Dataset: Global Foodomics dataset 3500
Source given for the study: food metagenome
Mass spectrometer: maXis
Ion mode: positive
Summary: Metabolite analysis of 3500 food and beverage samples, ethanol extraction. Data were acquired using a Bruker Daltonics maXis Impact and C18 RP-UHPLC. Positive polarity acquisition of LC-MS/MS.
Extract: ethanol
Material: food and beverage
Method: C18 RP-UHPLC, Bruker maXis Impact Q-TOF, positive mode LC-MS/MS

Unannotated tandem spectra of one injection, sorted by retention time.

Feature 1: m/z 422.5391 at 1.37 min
# m/z,Intensity
149.0121,100
131.0023,84
167.0227,46
112.9914,14
351.9654,10
119.0015,9
185.0331,9

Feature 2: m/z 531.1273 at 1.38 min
# m/z,Intensity
145.0609,100
264.0318,43
195.0106,34
207.0093,12
265.0355,9
146.0594,8
236.0374,7
297.0531,6
160.0069,4

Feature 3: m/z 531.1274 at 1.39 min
# m/z,Intensity
145.0602,100
195.0114,52
264.0330,48
236.0366,17
207.0130,14
130.0507,10
146.0632,8
179.0125,6
322.0407,6
265.0372,6
208.0421,6
196.0147,4
297.0624,4

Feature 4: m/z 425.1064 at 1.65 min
# m/z,Intensity
131.0009,100
149.0122,87
425.1035,45
167.0232,35
98.9764,16
185.0363,10
307.9990,10
221.0326,10
393.9714,9
119.0035,8
407.1035,8
415.9699,8

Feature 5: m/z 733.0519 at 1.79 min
# m/z,Intensity
622.0323,100
377.0182,38
644.0117,38
149.0132,35
131.0011,19
167.0242,17
602.0275,13
623.0344,13
376.7585,7
151.0080,5
697.9891,5
115.0364,5

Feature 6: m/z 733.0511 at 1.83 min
# m/z,Intensity
622.0280,100
377.0176,74
644.0145,58
167.0223,36
149.0117,36
131.0015,33
623.0347,28
730.1711,15
115.0369,14
386.0186,13
602.0197,9
169.0485,8
397.0319,8

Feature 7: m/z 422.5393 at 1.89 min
# m/z,Intensity
131.0028,100
149.0124,94
167.0218,53
112.9906,13
86.9768,11
351.9583,10
223.0521,9

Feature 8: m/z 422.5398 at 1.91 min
# m/z,Intensity
149.0121,100
131.0025,76
167.0233,57
393.9772,16
331.9506,14
98.9734,13
249.0647,13
413.9760,11
415.9713,10
116.9847,10
247.9319,8
249.0447,8
112.9905,8

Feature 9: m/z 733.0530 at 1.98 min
# m/z,Intensity
622.0288,100
644.0093,38
149.0125,34
377.0159,29
131.0014,22
167.0227,17
623.0293,11
386.0165,10
602.0278,9
640.9966,7
645.0201,6
379.1013,5

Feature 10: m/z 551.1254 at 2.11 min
# m/z,Intensity
163.0389,100
429.0708,14
164.0422,12
411.0609,10
273.0263,6
135.0433,5
145.0278,5

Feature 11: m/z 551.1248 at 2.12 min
# m/z,Intensity
163.0392,100
429.0709,13
164.0419,11
411.0594,10
273.0281,7
145.0280,6
135.0442,5

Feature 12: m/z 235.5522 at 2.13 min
# m/z,Intensity
163.0386,100
135.0440,47
145.0307,25
161.0118,20
117.0322,18
143.0015,17
89.0388,14
231.0161,14
124.9915,13
164.0399,12
187.0292,10
203.0235,9
207.0198,9
179.0227,9

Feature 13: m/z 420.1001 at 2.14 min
# m/z,Intensity
163.0389,100
164.0423,11
273.0281,11
135.0441,11
145.0278,10
411.0610,8
249.0252,5
203.0226,4
267.0392,4

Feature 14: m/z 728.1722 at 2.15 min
# m/z,Intensity
377.0843,100
163.0388,73
378.0880,13
355.1021,10
164.0419,8
374.0764,7
585.1127,6

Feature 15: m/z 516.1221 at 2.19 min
# m/z,Intensity
163.0389,100
429.0697,17
411.0621,16
273.0270,11
164.0407,10
135.0428,8
255.0169,6
393.0562,6
249.0288,5
323.0468,4
145.0293,4

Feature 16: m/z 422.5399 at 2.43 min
# m/z,Intensity
131.0019,100
149.0126,87
167.0220,71
317.1029,16
393.9785,14
165.0546,12
112.9929,12
331.9532,12
413.9779,11

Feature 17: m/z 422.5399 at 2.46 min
# m/z,Intensity
149.0131,100
131.0022,80
143.1175,61
167.0208,57
147.0428,56
86.0973,45
104.0531,45
393.9678,22
251.1076,18
331.9643,18
217.1226,14
414.9630,14
215.1386,14
113.0686,12

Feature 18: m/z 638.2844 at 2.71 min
# m/z,Intensity
209.1540,100
191.1436,55
147.0442,41
299.0546,16
241.1269,14
173.1323,14
210.1566,13
192.1476,10
330.1771,10
301.0699,10
122.0262,10
223.1151,8
203.0353,8
257.0458,7

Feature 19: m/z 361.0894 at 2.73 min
# m/z,Intensity
147.0445,100
361.0897,89
119.0490,37
169.0262,20
148.0470,20
197.1279,18
86.0971,17
243.1326,14
215.0529,13
102.0532,11
343.0785,11
201.1195,11
132.1000,9
229.1142,8

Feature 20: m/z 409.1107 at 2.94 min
# m/z,Intensity
409.1110,100
233.0786,29
91.0550,7
120.0795,6
129.1011,5
275.0849,4
230.0680,4
167.0235,3
147.0453,3
193.0891,3
222.0415,3
86.0979,3
338.0561,3
149.0128,3

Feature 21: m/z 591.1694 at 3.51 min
# m/z,Intensity
591.1688,100
317.0855,29
202.0823,11
136.0758,9
217.1319,9
165.0547,8
230.0790,8
245.1277,8
360.1531,8
120.0798,7
329.1427,7
426.1887,6
197.0931,5
300.0879,5

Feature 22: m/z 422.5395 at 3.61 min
# m/z,Intensity
149.0117,100
131.0007,71
167.0219,34
116.9867,14
112.9899,12
288.0508,9
98.9742,9
329.9593,9
202.1099,8
134.9909,8

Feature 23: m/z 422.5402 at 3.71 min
# m/z,Intensity
131.0020,100
149.0119,96
167.0219,71
202.1102,13
119.0014,13
98.9761,12
208.0989,11
112.9933,10
247.9291,10
150.0143,10
153.0056,9

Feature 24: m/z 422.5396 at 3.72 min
# m/z,Intensity
149.0127,100
131.0018,89
167.0228,53
202.1019,18
393.9716,16
98.9779,13
373.9702,12
415.9707,12
331.9532,11
120.0817,10
185.0346,9
100.9907,9
201.0044,8
247.9310,8

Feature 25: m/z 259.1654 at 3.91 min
# m/z,Intensity
149.0118,100
131.0017,54
167.0229,40
184.9906,12
133.0607,10
150.0155,9
144.1351,8
166.9822,7
203.0007,6
134.0613,6
98.9774,5

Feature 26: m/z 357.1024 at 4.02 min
# m/z,Intensity
170.0602,100
357.1021,35
123.0788,17
252.0333,12
186.0558,9
171.0633,8
115.0544,7
96.0672,6
142.0660,6
204.0424,6
198.1030,5
202.1056,5
141.0590,5
291.1217,4

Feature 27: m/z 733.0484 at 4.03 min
# m/z,Intensity
622.0273,100
644.0110,62
149.0120,58
377.0222,52
131.0016,26
167.0202,25
602.0224,21

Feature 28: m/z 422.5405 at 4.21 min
# m/z,Intensity
149.0125,100
131.0016,91
167.0228,58
119.0007,12
352.9423,11
134.9955,11
185.0349,11
100.9934,10
112.9908,10
393.9699,10
351.9597,10
413.9707,10
318.9960,9
333.9488,9

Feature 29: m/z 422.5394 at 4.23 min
# m/z,Intensity
131.0013,100
149.0119,80
167.0234,50
393.9697,19
112.9922,12
98.9741,10
415.9754,10
119.0030,9
331.9504,8
116.9866,8
413.9762,7
100.9908,7
153.0071,7
287.9484,7

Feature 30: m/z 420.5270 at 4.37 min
# m/z,Intensity
149.0116,100
131.0006,76
167.0232,62
98.9745,13
413.9781,12
415.9716,11
261.0270,10
393.9698,9
245.0284,9
112.9912,9
116.9852,8
333.9514,8
